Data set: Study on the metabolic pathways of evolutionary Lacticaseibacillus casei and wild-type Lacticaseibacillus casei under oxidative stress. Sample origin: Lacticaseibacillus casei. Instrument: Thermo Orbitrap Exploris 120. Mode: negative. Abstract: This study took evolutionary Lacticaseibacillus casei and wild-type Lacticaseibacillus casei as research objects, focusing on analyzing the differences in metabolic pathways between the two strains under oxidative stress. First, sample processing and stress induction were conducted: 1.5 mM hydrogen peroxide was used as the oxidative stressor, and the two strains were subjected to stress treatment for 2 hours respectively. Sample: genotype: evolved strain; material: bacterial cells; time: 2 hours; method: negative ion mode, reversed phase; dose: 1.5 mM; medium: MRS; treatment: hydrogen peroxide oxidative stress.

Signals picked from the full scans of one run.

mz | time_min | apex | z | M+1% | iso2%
150.934 | 7.35 | 5.4e5 | - | - | -
494.779 | 7.35 | 4.7e5 | - | - | -
490.786 | 7.35 | 2.8e6 | 1 | 16 | 48
104.929 | 7.35 | 1.7e6 | - | - | -
638.716 | 7.35 | 8.7e5 | 1 | 17 | 76
90.934 | 7.35 | 7.4e5 | - | - | -
516.711 | 7.35 | 6.3e5 | 1 | 27 | 57
636.721 | 7.35 | 5.9e5 | 1 | 19 | -
514.715 | 7.35 | 5.3e5 | 1 | 28 | -
298.865 | 7.35 | 4.4e5 | - | - | -
116.921 | 7.36 | 1.2e6 | - | - | -
148.939 | 7.36 | 1.2e6 | - | - | -
130.940 | 7.36 | 6.9e5 | - | - | -
337.862 | 7.36 | 6.5e5 | - | - | -
118.927 | 7.36 | 1.7e6 | - | - | -
366.784 | 7.36 | 1.6e6 | 1 | 16 | 67
176.859 | 7.37 | 1.1e6 | - | - | -
362.875 | 7.37 | 5.9e5 | 1 | 31 | -
118.933 | 7.37 | 5.9e5 | - | - | -
189.932 | 7.37 | 5.1e5 | - | - | -
717.381 | 7.37 | 5.3e5 | 2 | 67 | -
89.024 | 7.38 | 3.4e6 | - | - | -
174.864 | 7.38 | 2.9e6 | - | - | -
731.398 | 7.38 | 1.4e6 | 2 | 80 | -
220.849 | 7.38 | 8.4e5 | - | - | -
189.851 | 7.38 | 7.1e5 | - | - | -
923.506 | 7.38 | 1.4e6 | 1 | 52 | 21
711.400 | 7.38 | 5.6e5 | 2 | 62 | -
210.821 | 7.38 | 5.4e5 | - | - | -
187.942 | 7.38 | 4.7e5 | - | - | -
231.932 | 7.39 | 1.9e6 | - | - | -
208.825 | 7.39 | 8.8e5 | - | - | -
709.328 | 7.39 | 6.2e5 | 2 | 67 | -
274.789 | 7.39 | 4.2e5 | 1 | 30 | 38
98.939 | 7.40 | 2.2e6 | - | - | -
257.857 | 7.40 | 6.8e5 | - | - | -
297.153 | 7.40 | 6.4e5 | - | - | -
320.775 | 7.40 | 4.7e5 | - | - | -
324.882 | 7.40 | 4.6e5 | - | - | -
219.852 | 7.40 | 4.4e5 | - | - | -
322.887 | 7.40 | 1.3e6 | - | - | -
304.914 | 7.41 | 1.1e6 | - | - | -
348.811 | 7.41 | 6.6e5 | - | - | -
200.881 | 7.41 | 5.7e5 | - | - | -
247.886 | 7.41 | 5.9e5 | - | - | -
112.999 | 7.41 | 4.7e5 | - | - | -
75.009 | 7.42 | 1.7e6 | - | - | -
146.961 | 7.42 | 8.7e5 | - | - | -
170.833 | 7.42 | 1.5e6 | - | - | -
318.817 | 7.42 | 1.3e6 | 1 | 25 | -
300.806 | 7.42 | 8.4e5 | 1 | 23 | -
205.840 | 7.42 | 7.2e5 | - | - | -
164.927 | 7.42 | 7.2e5 | - | - | -
236.858 | 7.42 | 7.1e5 | - | - | -
207.837 | 7.42 | 5.8e5 | - | - | -
132.900 | 7.42 | 5.4e5 | - | - | -
191.946 | 7.42 | 4.5e5 | - | - | -
172.830 | 7.43 | 9.6e5 | - | - | -
168.836 | 7.43 | 9.1e5 | - | - | -
75.009 | 7.44 | 1.8e6 | - | - | -
155.866 | 7.44 | 8.0e5 | - | - | -
390.747 | 7.44 | 4.9e5 | 1 | 42 | -
98.939 | 7.45 | 1.9e6 | - | - | -
153.869 | 7.45 | 1.2e6 | - | - | -
277.770 | 7.45 | 2.0e6 | 1 | 14 | -
135.895 | 7.45 | 1.1e6 | 1 | 10 | 39
308.750 | 7.45 | 5.8e5 | - | - | -
310.747 | 7.45 | 4.3e5 | - | - | -
295.736 | 7.46 | 3.3e6 | 1 | 14 | -
136.892 | 7.46 | 2.9e6 | - | - | -
279.767 | 7.46 | 2.2e6 | 1 | 14 | 34
341.719 | 7.46 | 1.7e6 | - | - | -
253.794 | 7.46 | 1.2e6 | - | - | -
241.793 | 7.46 | 1.1e6 | - | - | -
128.035 | 7.46 | 1.0e6 | - | - | -
129.019 | 7.46 | 8.6e5 | - | - | -
338.761 | 7.46 | 6.5e5 | - | - | -
301.728 | 7.46 | 4.9e5 | - | - | -
169.834 | 7.46 | 4.8e5 | - | - | -
215.860 | 7.46 | 4.4e5 | - | - | -
314.785 | 7.46 | 9.0e5 | - | - | -
161.914 | 7.46 | 8.1e5 | - | - | -
243.791 | 7.46 | 6.6e5 | - | - | -
238.836 | 7.46 | 4.9e5 | - | - | -
199.851 | 7.47 | 1.7e6 | 1 | 21 | 8
255.791 | 7.47 | 7.3e5 | - | - | -
441.644 | 7.47 | 7.0e5 | - | - | -
236.817 | 7.47 | 2.8e6 | - | - | -
235.820 | 7.47 | 1.9e6 | - | - | -
256.846 | 7.47 | 1.6e6 | - | - | -
343.716 | 7.47 | 1.2e6 | 1 | 28 | 17
201.859 | 7.47 | 1.2e6 | - | - | -
232.826 | 7.47 | 7.3e5 | - | - | -
237.817 | 7.47 | 7.0e5 | - | - | -
397.707 | 7.47 | 4.9e5 | - | - | -
438.686 | 7.47 | 4.6e5 | 1 | 44 | -
342.719 | 7.47 | 4.3e5 | - | - | -
218.853 | 7.48 | 2.8e6 | 1 | 5 | -
399.701 | 7.48 | 2.2e6 | 1 | 42 | 18
416.704 | 7.48 | 1.6e6 | 1 | 45 | 35
261.851 | 7.48 | 9.9e5 | - | - | -
96.970 | 7.48 | 9.7e5 | - | - | -
443.641 | 7.48 | 5.5e5 | - | - | -
198.864 | 7.48 | 5.0e5 | - | - | -
75.009 | 7.48 | 2.2e6 | - | - | -
299.776 | 7.48 | 1.5e6 | 1 | 33 | 14
244.849 | 7.48 | 6.3e5 | - | - | -
88.004 | 7.49 | 5.6e5 | - | - | -
75.009 | 7.50 | 2.2e6 | - | - | -
162.982 | 7.50 | 8.4e5 | - | - | -
101.024 | 7.51 | 1.5e6 | - | - | -
87.009 | 7.53 | 1.7e6 | - | - | -
101.024 | 7.54 | 1.5e6 | - | - | -
131.035 | 7.55 | 4.3e5 | - | - | -
128.035 | 7.55 | 8.7e5 | - | - | -
117.019 | 7.56 | 8.3e5 | - | - | -
87.009 | 7.56 | 1.9e6 | - | - | -
129.056 | 7.56 | 4.8e5 | - | - | -
119.908 | 7.57 | 5.7e5 | - | - | -
75.009 | 7.57 | 2.3e6 | - | - | -
255.822 | 7.57 | 4.4e5 | - | - | -
119.908 | 7.57 | 6.7e5 | - | - | -
163.897 | 7.58 | 7.4e5 | - | - | -
128.035 | 7.59 | 8.5e5 | - | - | -
129.936 | 7.59 | 5.4e5 | - | - | -
173.926 | 7.59 | 5.6e5 | - | - | -
96.960 | 7.62 | 6.3e5 | - | - | -
129.056 | 7.62 | 4.9e5 | - | - | -
131.035 | 7.62 | 4.9e5 | - | - | -
91.004 | 7.63 | 1.0e6 | - | - | -
127.870 | 7.63 | 6.0e5 | - | - | -
127.870 | 7.64 | 6.0e5 | - | - | -
91.004 | 7.65 | 1.1e6 | - | - | -
96.960 | 7.65 | 6.7e5 | - | - | -
117.019 | 7.66 | 8.5e5 | - | - | -
131.035 | 7.66 | 4.9e5 | - | - | -
96.960 | 7.67 | 6.7e5 | - | - | -
119.908 | 7.67 | 4.9e5 | - | - | -
88.004 | 7.67 | 4.8e5 | - | - | -
129.019 | 7.70 | 6.9e5 | - | - | -
119.908 | 7.70 | 4.5e5 | - | - | -
96.960 | 7.71 | 8.7e5 | - | - | -
88.004 | 7.71 | 4.9e5 | - | - | -
91.004 | 7.73 | 1.2e6 | 1 | 3 | -
114.934 | 7.73 | 5.6e5 | - | - | -
101.024 | 7.75 | 1.9e6 | - | - | -
96.970 | 7.76 | 1.2e6 | - | - | -
87.009 | 7.77 | 2.2e6 | - | - | -
127.870 | 7.77 | 8.2e5 | - | - | -
125.873 | 7.80 | 1.3e6 | - | - | -
87.009 | 7.81 | 2.4e6 | - | - | -
91.004 | 7.81 | 1.2e6 | - | - | -
117.019 | 7.81 | 8.3e5 | - | - | -
88.004 | 7.81 | 4.9e5 | - | - | -
91.004 | 7.82 | 1.1e6 | - | - | -
131.035 | 7.82 | 4.7e5 | - | - | -
127.870 | 7.84 | 8.8e5 | - | - | -
125.873 | 7.85 | 1.3e6 | - | - | -
131.035 | 7.86 | 4.6e5 | - | - | -
87.009 | 7.88 | 2.7e6 | - | - | -
117.019 | 7.92 | 8.3e5 | - | - | -
125.873 | 7.94 | 1.4e6 | - | - | -
87.009 | 7.96 | 2.9e6 | - | - | -
96.970 | 7.96 | 8.6e5 | - | - | -
